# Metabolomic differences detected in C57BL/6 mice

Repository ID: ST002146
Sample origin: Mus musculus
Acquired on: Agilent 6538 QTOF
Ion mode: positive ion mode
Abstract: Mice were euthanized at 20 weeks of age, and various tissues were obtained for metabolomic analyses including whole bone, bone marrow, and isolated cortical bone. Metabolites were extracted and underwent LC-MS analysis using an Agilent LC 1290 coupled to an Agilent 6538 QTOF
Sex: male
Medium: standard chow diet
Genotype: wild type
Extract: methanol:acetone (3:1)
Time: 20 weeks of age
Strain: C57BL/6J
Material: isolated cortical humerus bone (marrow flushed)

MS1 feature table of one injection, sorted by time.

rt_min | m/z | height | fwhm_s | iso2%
1.34 | 307.108 | 3.0e3 | 15 | -
1.34 | 300.175 | 2.7e3 | 10 | -
1.34 | 331.204 | 2.5e3 | 5 | -
1.34 | 673.520 | 2.4e3 | 7 | -
1.36 | 269.072 | 6.1e3 | 14 | -
1.36 | 206.035 | 5.8e3 | 15 | -
1.36 | 329.150 | 3.9e3 | 26 | -
1.36 | 472.149 | 3.8e3 | 26 | -
1.36 | 820.592 | 3.4e3 | 27 | -
1.36 | 348.085 | 2.8e3 | 12 | -
1.36 | 410.220 | 2.8e3 | 8 | -
1.36 | 434.105 | 2.6e3 | 18 | -
1.36 | 277.118 | 2.6e3 | 14 | -
1.39 | 776.568 | 9.5e3 | 14 | -
1.39 | 259.108 | 6.0e3 | 27 | -
1.39 | 531.128 | 6.0e3 | 14 | -
1.39 | 705.573 | 5.0e3 | 15 | -
1.39 | 372.252 | 4.3e3 | 26 | -
1.39 | 748.536 | 4.2e3 | 16 | -
1.39 | 616.459 | 3.4e3 | 5 | -
1.39 | 436.086 | 3.4e3 | 20 | -
1.39 | 317.116 | 3.1e3 | 20 | -
1.39 | 230.034 | 3.1e3 | 25 | -
1.39 | 550.244 | 2.1e3 | 11 | -
1.41 | 531.120 | 5.2e3 | 19 | -
1.41 | 719.348 | 5.2e3 | 10 | -
1.41 | 458.071 | 5.0e3 | 14 | -
1.41 | 220.013 | 4.5e3 | 23 | -
1.41 | 647.432 | 3.9e3 | 12 | -
1.41 | 158.149 | 3.7e3 | 23 | -
1.41 | 260.122 | 3.0e3 | 22 | -
1.41 | 382.990 | 2.9e3 | 11 | -
1.41 | 304.141 | 2.9e3 | 14 | -
1.41 | 196.128 | 2.4e3 | 11 | -
1.43 | 416.101 | 6.9e3 | 10 | -
1.43 | 297.086 | 6.3e3 | 10 | -
1.43 | 364.164 | 6.1e3 | 25 | -
1.43 | 553.103 | 4.6e3 | 11 | -
1.43 | 609.089 | 3.9e3 | 11 | -
1.43 | 569.101 | 3.7e3 | 15 | -
